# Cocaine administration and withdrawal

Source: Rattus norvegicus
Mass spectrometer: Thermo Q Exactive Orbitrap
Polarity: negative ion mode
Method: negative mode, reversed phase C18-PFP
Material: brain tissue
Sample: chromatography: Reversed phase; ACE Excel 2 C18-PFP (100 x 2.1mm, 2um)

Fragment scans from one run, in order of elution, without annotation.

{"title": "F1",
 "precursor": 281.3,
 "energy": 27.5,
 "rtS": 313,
 "mass_to_charge": [183.2, 191.1, 197.1, 222.2, 233.3, 237.2, 248.2, 250.2, 251.2, 253.1, 262.5, 263.3, 264.4, 281.3],
 "rel_int": [60, 52, 27, 28, 31, 56, 28, 61, 25, 37, 197, 1000, 146, 736]}

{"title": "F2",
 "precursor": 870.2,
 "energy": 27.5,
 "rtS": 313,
 "mass_to_charge": [285.2, 508.4, 723.4, 749.5, 750.4, 793.3, 794.6, 808.4],
 "rel_int": [13, 21, 313, 420, 113, 67, 10, 1000]}

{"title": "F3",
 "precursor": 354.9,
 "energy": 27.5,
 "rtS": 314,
 "mass_to_charge": [199.0, 267.1, 292.4, 293.3, 294.6, 297.2, 311.1, 322.1, 327.2, 328.3, 334.2, 336.4, 337.3, 338.3],
 "rel_int": [114, 54, 98, 124, 55, 1000, 189, 78, 738, 152, 179, 125, 285, 55]}

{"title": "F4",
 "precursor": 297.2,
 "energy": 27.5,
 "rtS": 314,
 "mass_to_charge": [139.1, 143.1, 155.1, 183.0, 184.0, 185.0, 197.0, 198.0, 225.1, 233.2, 253.2, 254.3, 279.2, 297.2],
 "rel_int": [238, 97, 205, 975, 821, 91, 40, 44, 55, 82, 1000, 153, 136, 442]}

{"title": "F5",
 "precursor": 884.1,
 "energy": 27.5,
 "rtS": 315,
 "mass_to_charge": [281.3, 441.3, 549.4, 576.8, 735.5, 749.5, 750.5, 794.2, 802.9, 806.6, 808.3, 820.3, 821.5, 868.0],
 "rel_int": [101, 127, 113, 101, 317, 224, 105, 187, 121, 156, 801, 1000, 409, 146]}

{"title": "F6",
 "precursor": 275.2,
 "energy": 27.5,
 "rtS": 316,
 "mass_to_charge": [177.1, 231.2, 257.2],
 "rel_int": [126, 1000, 67]}

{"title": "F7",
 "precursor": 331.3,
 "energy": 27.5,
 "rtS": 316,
 "mass_to_charge": [313.3, 314.3, 331.2],
 "rel_int": [1000, 164, 36]}

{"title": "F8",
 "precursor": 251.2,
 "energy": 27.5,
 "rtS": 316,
 "mass_to_charge": [83.0, 96.9, 182.2, 206.2, 215.2, 231.1, 233.2, 234.1, 251.2],
 "rel_int": [10, 18, 12, 28, 37, 45, 1000, 127, 213]}

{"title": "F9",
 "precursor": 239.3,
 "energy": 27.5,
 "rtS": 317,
 "mass_to_charge": [110.9, 219.1, 221.2, 222.2, 239.2],
 "rel_int": [6, 7, 105, 16, 1000]}

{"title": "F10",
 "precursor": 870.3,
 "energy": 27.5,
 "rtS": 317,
 "mass_to_charge": [285.3, 508.3, 723.4, 749.5, 750.5, 793.3, 808.5],
 "rel_int": [22, 17, 319, 440, 91, 65, 1000]}

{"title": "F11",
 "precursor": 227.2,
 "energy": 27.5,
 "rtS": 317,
 "mass_to_charge": [209.1, 227.2],
 "rel_int": [25, 1000]}

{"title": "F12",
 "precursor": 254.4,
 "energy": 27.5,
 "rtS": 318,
 "mass_to_charge": [181.0, 183.1, 192.1, 197.2, 208.0, 211.3, 225.2, 233.7, 234.4, 235.4, 238.1, 239.0, 254.4],
 "rel_int": [5, 10, 4, 59, 3, 17, 4, 63, 324, 52, 244, 27, 1000]}

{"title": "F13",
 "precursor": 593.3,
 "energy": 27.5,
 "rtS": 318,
 "mass_to_charge": [223.1, 241.0, 242.1, 277.2, 278.2, 315.1, 316.2, 333.1, 413.2, 414.3, 431.1],
 "rel_int": [47, 458, 26, 1000, 181, 543, 37, 20, 764, 137, 25]}

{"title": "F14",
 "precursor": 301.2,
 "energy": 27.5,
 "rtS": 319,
 "mass_to_charge": [203.1, 257.1, 283.2],
 "rel_int": [50, 1000, 39]}

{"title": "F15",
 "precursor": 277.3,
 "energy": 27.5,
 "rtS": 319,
 "mass_to_charge": [179.1, 203.1, 219.2, 233.2, 234.2, 257.2, 259.2, 260.4, 261.3, 275.2],
 "rel_int": [56, 11, 15, 1000, 80, 47, 215, 30, 11, 37]}

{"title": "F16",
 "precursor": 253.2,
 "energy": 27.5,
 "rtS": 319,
 "mass_to_charge": [97.0, 235.2, 236.2, 238.1, 253.2],
 "rel_int": [9, 183, 20, 26, 1000]}

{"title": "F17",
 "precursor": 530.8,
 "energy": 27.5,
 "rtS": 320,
 "mass_to_charge": [253.2, 254.2, 255.3, 303.3],
 "rel_int": [1000, 150, 19, 85]}

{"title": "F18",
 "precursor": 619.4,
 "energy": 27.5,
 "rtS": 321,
 "mass_to_charge": [222.9, 240.9, 242.1, 259.3, 260.3, 303.3, 304.3, 315.0, 316.1, 333.1, 439.2, 440.4, 457.3],
 "rel_int": [56, 310, 19, 100, 18, 1000, 274, 535, 39, 32, 762, 116, 19]}

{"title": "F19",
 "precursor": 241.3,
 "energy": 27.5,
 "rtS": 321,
 "mass_to_charge": [223.2, 224.2, 241.2],
 "rel_int": [59, 19, 1000]}

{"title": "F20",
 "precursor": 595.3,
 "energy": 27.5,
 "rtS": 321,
 "mass_to_charge": [223.1, 241.0, 242.1, 279.2, 280.2, 315.1, 316.1, 333.0, 415.2, 416.3, 433.3],
 "rel_int": [41, 382, 12, 1000, 159, 433, 34, 24, 731, 143, 26]}

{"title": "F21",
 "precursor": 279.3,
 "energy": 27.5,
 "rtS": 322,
 "mass_to_charge": [82.9, 137.1, 233.4, 243.2, 259.4, 261.1, 262.2, 276.4, 279.0],
 "rel_int": [12, 11, 24, 10, 74, 1000, 277, 13, 60]}

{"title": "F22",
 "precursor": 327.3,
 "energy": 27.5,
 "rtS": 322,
 "mass_to_charge": [191.2, 229.2, 248.9, 283.3, 284.3, 309.3],
 "rel_int": [91, 28, 18, 1000, 52, 12]}

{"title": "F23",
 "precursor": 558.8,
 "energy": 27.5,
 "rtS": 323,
 "mass_to_charge": [246.1, 280.3, 329.2, 422.3, 424.5, 427.5, 428.3, 429.2, 472.7, 486.4, 509.7, 525.9, 539.5, 543.4],
 "rel_int": [25, 42, 111, 24, 33, 1000, 69, 18, 50, 46, 29, 19, 116, 40]}

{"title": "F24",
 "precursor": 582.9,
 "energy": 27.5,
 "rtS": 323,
 "mass_to_charge": [279.2, 280.3, 582.6],
 "rel_int": [1000, 129, 21]}

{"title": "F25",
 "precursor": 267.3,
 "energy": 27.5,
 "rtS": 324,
 "mass_to_charge": [82.9, 96.9, 142.2, 197.2, 231.2, 248.1, 249.2, 250.1, 267.2],
 "rel_int": [41, 45, 11, 39, 8, 42, 374, 183, 1000]}

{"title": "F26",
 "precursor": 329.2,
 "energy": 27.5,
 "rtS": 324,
 "mass_to_charge": [231.2, 251.2, 285.2, 286.3, 311.2, 312.3],
 "rel_int": [82, 30, 1000, 34, 42, 15]}

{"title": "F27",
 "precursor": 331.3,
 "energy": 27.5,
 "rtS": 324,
 "mass_to_charge": [231.2, 232.2, 252.3, 285.3, 286.3, 287.4, 312.4, 313.3, 314.3, 331.4],
 "rel_int": [28, 62, 23, 64, 1000, 94, 66, 468, 97, 20]}

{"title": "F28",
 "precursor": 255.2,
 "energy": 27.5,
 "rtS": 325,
 "mass_to_charge": [237.3, 238.2, 255.3],
 "rel_int": [143, 18, 1000]}

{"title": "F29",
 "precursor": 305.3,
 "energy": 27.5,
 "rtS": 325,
 "mass_to_charge": [205.0, 207.3, 208.3, 219.2, 233.2, 247.1, 259.8, 261.3, 262.2, 275.3, 285.2, 287.2, 288.2, 303.3],
 "rel_int": [28, 48, 13, 22, 14, 16, 12, 1000, 88, 15, 35, 342, 64, 50]}

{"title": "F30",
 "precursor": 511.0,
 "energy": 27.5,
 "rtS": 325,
 "mass_to_charge": [227.0, 255.2, 281.2, 282.4, 283.2, 284.1, 308.5, 309.3, 324.3, 423.2, 462.6, 478.4, 479.6, 492.5],
 "rel_int": [456, 775, 447, 678, 1000, 272, 590, 287, 243, 254, 350, 646, 508, 267]}

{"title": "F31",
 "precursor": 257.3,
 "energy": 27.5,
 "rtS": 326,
 "mass_to_charge": [113.1, 229.3, 238.2, 239.2, 257.3],
 "rel_int": [24, 53, 1000, 278, 915]}

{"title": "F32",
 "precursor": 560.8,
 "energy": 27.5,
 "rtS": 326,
 "mass_to_charge": [255.2, 256.1, 279.2, 281.3, 282.3, 297.2, 427.4, 428.4, 429.5, 441.5, 474.5, 515.2, 516.1, 541.5],
 "rel_int": [83, 13, 64, 115, 22, 46, 1000, 379, 127, 11, 12, 11, 16, 16]}

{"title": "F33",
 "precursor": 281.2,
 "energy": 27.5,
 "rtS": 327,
 "mass_to_charge": [94.6, 97.2, 110.8, 125.1, 141.2, 155.2, 183.2, 195.1, 205.8, 220.1, 246.3, 263.3, 264.4, 281.2],
 "rel_int": [16, 27, 23, 22, 19, 63, 20, 20, 53, 27, 23, 1000, 112, 825]}

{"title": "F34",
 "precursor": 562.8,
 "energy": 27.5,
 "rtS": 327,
 "mass_to_charge": [215.1, 297.3, 310.3, 311.3, 325.5, 337.4, 338.4, 428.3, 429.4, 430.5, 515.8, 532.5, 533.5, 544.5],
 "rel_int": [83, 515, 96, 122, 976, 172, 287, 103, 358, 300, 86, 323, 1000, 142]}

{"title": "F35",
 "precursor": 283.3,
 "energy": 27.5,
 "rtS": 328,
 "mass_to_charge": [96.9, 111.3, 116.9, 138.0, 139.3, 141.2, 183.2, 184.2, 246.3, 255.1, 264.2, 265.2, 283.3],
 "rel_int": [60, 16, 16, 14, 15, 18, 129, 36, 18, 56, 1000, 159, 83]}

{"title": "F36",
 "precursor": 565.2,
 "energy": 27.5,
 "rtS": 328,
 "mass_to_charge": [281.2, 282.2],
 "rel_int": [1000, 581]}

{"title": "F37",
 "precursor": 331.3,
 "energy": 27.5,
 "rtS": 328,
 "mass_to_charge": [233.3, 287.3, 288.3, 313.3, 314.3, 331.3],
 "rel_int": [32, 166, 14, 1000, 210, 50]}

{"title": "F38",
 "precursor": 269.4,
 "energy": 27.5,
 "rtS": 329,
 "mass_to_charge": [96.9, 127.1, 213.1, 225.0, 251.3, 252.3, 254.1, 269.2],
 "rel_int": [5, 6, 10, 31, 474, 116, 16, 1000]}

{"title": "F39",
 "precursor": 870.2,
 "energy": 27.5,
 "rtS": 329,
 "mass_to_charge": [281.2, 285.2, 508.5, 723.4, 749.4, 750.4, 793.4, 794.6, 808.5],
 "rel_int": [12, 15, 14, 304, 455, 81, 74, 17, 1000]}

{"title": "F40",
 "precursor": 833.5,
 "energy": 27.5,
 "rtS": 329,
 "mass_to_charge": [241.0, 255.2, 279.2, 297.1, 391.2, 415.1, 553.3, 554.4, 571.4, 577.2, 699.7, 700.7, 741.6, 742.6],
 "rel_int": [147, 517, 196, 152, 601, 104, 1000, 235, 156, 224, 152, 84, 164, 125]}

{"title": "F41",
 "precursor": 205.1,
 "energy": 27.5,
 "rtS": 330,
 "mass_to_charge": [189.1, 190.1, 205.0],
 "rel_int": [36, 6, 1000]}

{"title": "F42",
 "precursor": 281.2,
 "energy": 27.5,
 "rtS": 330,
 "mass_to_charge": [83.1, 111.0, 124.0, 191.1, 248.8, 263.2, 264.3, 266.4, 281.3],
 "rel_int": [21, 22, 13, 10, 34, 1000, 113, 19, 207]}

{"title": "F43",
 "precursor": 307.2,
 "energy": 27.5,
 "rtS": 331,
 "mass_to_charge": [94.8, 169.2, 262.4, 263.4, 265.4, 271.2, 272.1, 275.4, 279.2, 287.4, 288.2, 289.2, 290.2, 307.4],
 "rel_int": [12, 22, 25, 12, 11, 28, 13, 10, 10, 54, 63, 1000, 302, 25]}

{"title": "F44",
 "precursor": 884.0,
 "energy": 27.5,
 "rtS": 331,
 "mass_to_charge": [281.3, 282.3, 296.9, 303.3, 417.1, 418.1, 579.4, 580.3, 597.4, 601.2, 735.5, 803.1, 806.5, 820.5],
 "rel_int": [747, 255, 271, 287, 976, 142, 1000, 266, 178, 902, 270, 157, 166, 887]}

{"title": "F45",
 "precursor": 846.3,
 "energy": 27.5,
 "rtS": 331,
 "mass_to_charge": [697.5, 699.6, 713.7, 723.7, 725.4, 726.6, 768.8, 769.5, 782.4, 783.3, 784.6, 794.5, 795.5, 796.6],
 "rel_int": [54, 284, 24, 43, 1000, 164, 53, 108, 62, 37, 903, 738, 262, 57]}

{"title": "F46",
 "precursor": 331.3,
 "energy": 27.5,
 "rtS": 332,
 "mass_to_charge": [313.3, 314.3, 331.3],
 "rel_int": [1000, 243, 49]}

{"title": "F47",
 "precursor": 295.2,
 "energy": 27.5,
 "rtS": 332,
 "mass_to_charge": [138.9, 151.0, 165.1, 195.3, 211.1, 225.0, 237.2, 265.1, 277.2, 278.3, 280.0, 282.1, 291.5, 295.3],
 "rel_int": [37, 52, 46, 52, 56, 51, 186, 63, 1000, 153, 96, 54, 43, 501]}

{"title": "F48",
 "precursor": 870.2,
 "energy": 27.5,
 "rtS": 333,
 "mass_to_charge": [285.3, 508.5, 511.2, 567.3, 722.8, 723.5, 749.4, 750.4, 793.5, 794.6, 795.4, 806.5, 808.5, 809.2],
 "rel_int": [15, 13, 16, 14, 44, 250, 425, 134, 80, 22, 23, 11, 1000, 11]}

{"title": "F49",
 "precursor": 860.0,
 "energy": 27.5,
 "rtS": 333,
 "mass_to_charge": [281.2, 297.1, 556.0, 579.4, 595.3, 723.4, 727.6, 728.9, 769.7, 770.7, 782.3, 816.3, 840.5, 841.9],
 "rel_int": [146, 160, 232, 636, 181, 210, 1000, 295, 477, 303, 367, 147, 144, 198]}

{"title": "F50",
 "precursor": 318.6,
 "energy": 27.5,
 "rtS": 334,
 "mass_to_charge": [127.0, 146.7, 152.9, 219.6, 273.2, 274.6, 275.2, 285.2, 297.7, 298.5, 299.4, 300.0, 303.5, 318.5],
 "rel_int": [13, 15, 21, 11, 228, 27, 23, 99, 345, 1000, 355, 21, 56, 47]}

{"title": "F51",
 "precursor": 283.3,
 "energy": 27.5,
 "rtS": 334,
 "mass_to_charge": [134.9, 155.1, 173.9, 186.9, 211.3, 226.0, 239.2, 242.3, 263.1, 264.1, 265.3, 266.5, 268.2, 283.3],
 "rel_int": [48, 21, 80, 19, 17, 44, 70, 20, 22, 43, 664, 71, 19, 1000]}

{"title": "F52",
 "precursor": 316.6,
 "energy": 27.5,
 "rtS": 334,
 "mass_to_charge": [166.8, 273.4, 285.0, 295.7, 297.4, 298.3],
 "rel_int": [23, 12, 53, 19, 1000, 57]}

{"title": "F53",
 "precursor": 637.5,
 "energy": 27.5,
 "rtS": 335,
 "mass_to_charge": [295.4, 317.6, 318.6, 375.4, 376.4, 417.5, 418.4, 505.3, 506.4, 580.3, 581.4, 619.5, 621.0, 637.5],
 "rel_int": [66, 428, 502, 32, 53, 48, 146, 1000, 361, 95, 29, 24, 26, 72]}

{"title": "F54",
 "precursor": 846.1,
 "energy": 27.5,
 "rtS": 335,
 "mass_to_charge": [697.8, 699.4, 723.6, 724.9, 725.5, 726.5, 768.7, 769.5, 770.6, 782.5, 784.6, 794.5, 795.6, 796.6],
 "rel_int": [29, 400, 38, 104, 886, 166, 54, 126, 60, 55, 1000, 484, 126, 24]}

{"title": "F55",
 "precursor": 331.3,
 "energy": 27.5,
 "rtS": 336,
 "mass_to_charge": [313.3, 314.3, 331.3],
 "rel_int": [1000, 179, 34]}

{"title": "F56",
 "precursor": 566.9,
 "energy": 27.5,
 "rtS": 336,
 "mass_to_charge": [299.0, 308.6, 311.4, 313.2, 314.0, 476.8, 493.8, 495.5, 521.9, 522.5, 534.9, 535.7, 549.0, 549.7],
 "rel_int": [266, 319, 218, 1000, 207, 350, 480, 360, 230, 793, 204, 291, 482, 913]}

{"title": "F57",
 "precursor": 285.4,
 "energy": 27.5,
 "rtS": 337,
 "mass_to_charge": [174.0, 175.2, 255.3, 266.2, 267.3, 282.5, 285.4],
 "rel_int": [50, 50, 27, 1000, 254, 36, 126]}

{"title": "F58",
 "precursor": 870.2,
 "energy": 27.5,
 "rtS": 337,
 "mass_to_charge": [283.4, 285.3, 721.3, 723.3, 749.4, 750.4, 789.0, 792.6, 793.6, 794.8, 807.9, 808.6],
 "rel_int": [20, 30, 15, 423, 521, 159, 20, 18, 77, 20, 179, 1000]}

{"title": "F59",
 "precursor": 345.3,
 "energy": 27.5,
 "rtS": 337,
 "mass_to_charge": [313.3, 314.3, 327.3, 331.3, 332.3],
 "rel_int": [1000, 205, 22, 51, 14]}

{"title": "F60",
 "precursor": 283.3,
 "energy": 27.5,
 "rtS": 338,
 "mass_to_charge": [174.0, 175.2, 189.9, 227.2, 239.1, 255.2, 263.1, 265.3, 266.4, 267.4, 283.2],
 "rel_int": [10, 13, 30, 8, 26, 28, 17, 501, 59, 34, 1000]}

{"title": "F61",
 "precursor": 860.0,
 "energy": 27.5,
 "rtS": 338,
 "mass_to_charge": [279.3, 281.3, 282.2, 297.1, 315.0, 417.2, 418.5, 554.3, 577.4, 579.3, 580.3, 727.7, 728.6, 769.7],
 "rel_int": [273, 863, 187, 212, 142, 856, 243, 197, 149, 1000, 216, 506, 147, 229]}

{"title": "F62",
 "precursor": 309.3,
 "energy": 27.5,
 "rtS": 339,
 "mass_to_charge": [111.2, 183.1, 194.9, 221.2, 234.9, 235.5, 263.9, 265.5, 281.4, 289.5, 291.2, 292.4, 295.4, 309.4],
 "rel_int": [43, 79, 34, 34, 85, 34, 54, 22, 162, 66, 1000, 88, 40, 200]}

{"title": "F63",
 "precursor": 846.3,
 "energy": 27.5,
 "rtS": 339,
 "mass_to_charge": [699.4, 725.5, 726.4, 768.5, 769.5, 770.6, 782.7, 784.0, 784.7, 794.5, 795.7, 828.3],
 "rel_int": [365, 1000, 191, 15, 166, 16, 15, 77, 870, 47, 22, 12]}

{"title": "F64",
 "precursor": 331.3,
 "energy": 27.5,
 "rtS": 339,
 "mass_to_charge": [313.2, 314.3, 331.2],
 "rel_int": [1000, 186, 33]}

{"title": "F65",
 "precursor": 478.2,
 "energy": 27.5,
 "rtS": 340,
 "mass_to_charge": [214.1, 281.2],
 "rel_int": [12, 1000]}

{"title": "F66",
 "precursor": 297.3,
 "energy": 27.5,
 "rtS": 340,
 "mass_to_charge": [110.8, 171.1, 183.0, 184.0, 197.0, 251.3, 253.3, 278.5, 279.3, 280.3, 281.1, 282.2, 294.4, 297.2],
 "rel_int": [81, 194, 386, 121, 102, 100, 192, 376, 1000, 271, 405, 272, 128, 677]}

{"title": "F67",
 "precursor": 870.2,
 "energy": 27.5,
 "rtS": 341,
 "mass_to_charge": [511.3, 722.7, 723.5, 748.9, 749.6, 792.4, 793.4, 794.5, 795.4, 806.2, 806.9, 808.4, 825.5, 849.5],
 "rel_int": [239, 198, 440, 291, 600, 228, 316, 316, 391, 238, 212, 1000, 237, 232]}

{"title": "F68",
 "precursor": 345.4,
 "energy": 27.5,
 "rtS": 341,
 "mass_to_charge": [313.3, 314.3, 327.3, 331.3],
 "rel_int": [1000, 234, 14, 48]}

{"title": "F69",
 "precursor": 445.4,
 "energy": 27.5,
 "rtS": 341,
 "mass_to_charge": [191.0, 192.1, 295.3, 313.3, 314.3, 331.4, 415.3, 416.3, 427.4, 428.4],
 "rel_int": [111, 12, 41, 1000, 195, 33, 340, 111, 120, 54]}

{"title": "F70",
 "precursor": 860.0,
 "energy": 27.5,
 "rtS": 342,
 "mass_to_charge": [241.0, 279.3, 281.3, 282.3, 297.1, 415.3, 417.2, 418.3, 577.3, 579.2, 580.4, 597.3, 598.4, 769.7],
 "rel_int": [59, 201, 570, 85, 118, 87, 574, 90, 215, 1000, 182, 170, 57, 43]}

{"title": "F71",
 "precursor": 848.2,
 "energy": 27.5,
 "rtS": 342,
 "mass_to_charge": [699.4, 700.5, 725.4, 726.5, 727.5, 769.4, 770.5, 784.5, 785.5, 828.1],
 "rel_int": [413, 165, 1000, 579, 78, 144, 75, 969, 440, 15]}

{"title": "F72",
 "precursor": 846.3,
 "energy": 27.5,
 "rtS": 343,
 "mass_to_charge": [699.4, 725.5, 726.5, 769.5, 770.5, 784.5, 794.7],
 "rel_int": [394, 923, 181, 150, 16, 1000, 11]}

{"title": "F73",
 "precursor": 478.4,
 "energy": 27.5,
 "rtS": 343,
 "mass_to_charge": [196.1, 214.2, 281.2, 282.3],
 "rel_int": [17, 14, 1000, 94]}

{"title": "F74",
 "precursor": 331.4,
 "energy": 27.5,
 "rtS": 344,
 "mass_to_charge": [313.2, 314.3, 331.3],
 "rel_int": [1000, 236, 45]}

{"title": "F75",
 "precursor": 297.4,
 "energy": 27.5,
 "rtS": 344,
 "mass_to_charge": [171.0, 183.0, 184.1, 197.0, 222.9, 253.1, 255.1, 265.0, 279.3, 280.3, 281.1, 282.0, 294.2, 297.3],
 "rel_int": [81, 230, 53, 105, 54, 123, 115, 55, 1000, 94, 177, 125, 201, 460]}

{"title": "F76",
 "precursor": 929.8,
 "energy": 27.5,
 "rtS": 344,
 "mass_to_charge": [301.5, 359.0, 583.4, 767.7, 793.5, 808.6, 825.3, 852.1, 860.1, 865.8, 866.6, 867.7, 885.6, 928.0],
 "rel_int": [215, 211, 330, 346, 443, 832, 451, 447, 225, 297, 1000, 338, 215, 232]}

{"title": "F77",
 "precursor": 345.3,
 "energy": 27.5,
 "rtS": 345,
 "mass_to_charge": [313.3, 314.3, 327.3, 331.3, 332.3],
 "rel_int": [1000, 211, 13, 50, 11]}

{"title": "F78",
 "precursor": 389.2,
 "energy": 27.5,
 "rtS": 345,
 "mass_to_charge": [147.1, 243.1, 271.2, 297.2, 315.2],
 "rel_int": [16, 13, 39, 1000, 924]}

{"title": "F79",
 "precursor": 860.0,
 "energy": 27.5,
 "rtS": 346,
 "mass_to_charge": [241.1, 279.3, 281.2, 282.2, 297.1, 415.2, 417.2, 418.3, 577.3, 578.3, 579.2, 580.2, 597.2, 598.4],
 "rel_int": [76, 234, 755, 105, 189, 116, 712, 133, 312, 60, 1000, 257, 261, 90]}

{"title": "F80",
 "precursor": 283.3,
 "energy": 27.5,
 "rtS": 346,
 "mass_to_charge": [82.9, 135.0, 159.1, 161.1, 173.3, 174.1, 175.0, 187.1, 189.1, 199.1, 255.2, 263.2, 265.1, 266.2],
 "rel_int": [120, 158, 84, 92, 81, 566, 98, 216, 107, 266, 78, 80, 1000, 187]}

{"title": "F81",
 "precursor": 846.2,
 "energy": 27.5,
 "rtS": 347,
 "mass_to_charge": [447.2, 699.5, 725.6, 726.6, 769.5, 770.5, 784.5],
 "rel_int": [15, 378, 944, 198, 131, 17, 1000]}

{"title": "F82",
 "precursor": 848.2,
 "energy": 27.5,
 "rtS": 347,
 "mass_to_charge": [447.2, 699.5, 700.6, 725.6, 726.5, 727.5, 769.5, 770.5, 784.5, 785.5],
 "rel_int": [13, 395, 156, 977, 640, 92, 150, 71, 1000, 436]}

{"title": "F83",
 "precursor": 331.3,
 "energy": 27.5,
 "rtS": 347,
 "mass_to_charge": [313.2, 314.3, 331.2],
 "rel_int": [1000, 238, 49]}

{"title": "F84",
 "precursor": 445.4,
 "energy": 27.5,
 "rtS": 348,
 "mass_to_charge": [191.1, 192.1, 295.3, 313.3, 314.4, 331.3, 415.4, 416.4, 427.3, 428.3],
 "rel_int": [96, 17, 45, 1000, 217, 38, 324, 109, 120, 48]}

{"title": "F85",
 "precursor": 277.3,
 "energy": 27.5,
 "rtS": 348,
 "mass_to_charge": [179.1, 191.1, 205.1, 219.1, 233.1, 257.2, 258.5, 259.3, 260.3, 275.3],
 "rel_int": [49, 10, 21, 12, 1000, 28, 24, 216, 49, 17]}

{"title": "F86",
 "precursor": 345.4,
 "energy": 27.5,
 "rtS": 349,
 "mass_to_charge": [313.3, 314.3, 327.3, 331.3, 332.3],
 "rel_int": [1000, 237, 15, 51, 13]}

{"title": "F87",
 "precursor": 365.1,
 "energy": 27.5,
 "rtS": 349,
 "mass_to_charge": [273.2, 291.2],
 "rel_int": [1000, 440]}

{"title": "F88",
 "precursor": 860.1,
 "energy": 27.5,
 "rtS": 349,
 "mass_to_charge": [279.2, 281.2, 282.2, 415.3, 417.3, 577.3, 578.4, 579.3, 580.3, 597.2, 680.4, 698.5, 725.7, 784.5],
 "rel_int": [195, 624, 92, 122, 591, 231, 139, 1000, 236, 182, 145, 127, 115, 113]}

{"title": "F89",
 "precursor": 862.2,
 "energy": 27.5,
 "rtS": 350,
 "mass_to_charge": [579.5, 699.5, 700.6, 725.6, 726.6, 727.5, 769.5, 770.4, 784.5, 785.5, 798.6, 799.4],
 "rel_int": [12, 287, 57, 761, 250, 22, 61, 20, 1000, 195, 50, 12]}

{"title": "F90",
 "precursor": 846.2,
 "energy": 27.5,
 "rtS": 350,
 "mass_to_charge": [699.5, 725.5, 726.5, 769.5, 770.5, 784.5],
 "rel_int": [357, 987, 197, 140, 25, 1000]}

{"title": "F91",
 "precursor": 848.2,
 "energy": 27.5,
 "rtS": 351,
 "mass_to_charge": [699.5, 700.5, 725.6, 726.6, 727.4, 769.5, 770.5, 784.5, 785.5, 828.4],
 "rel_int": [407, 176, 915, 607, 99, 119, 64, 1000, 452, 14]}
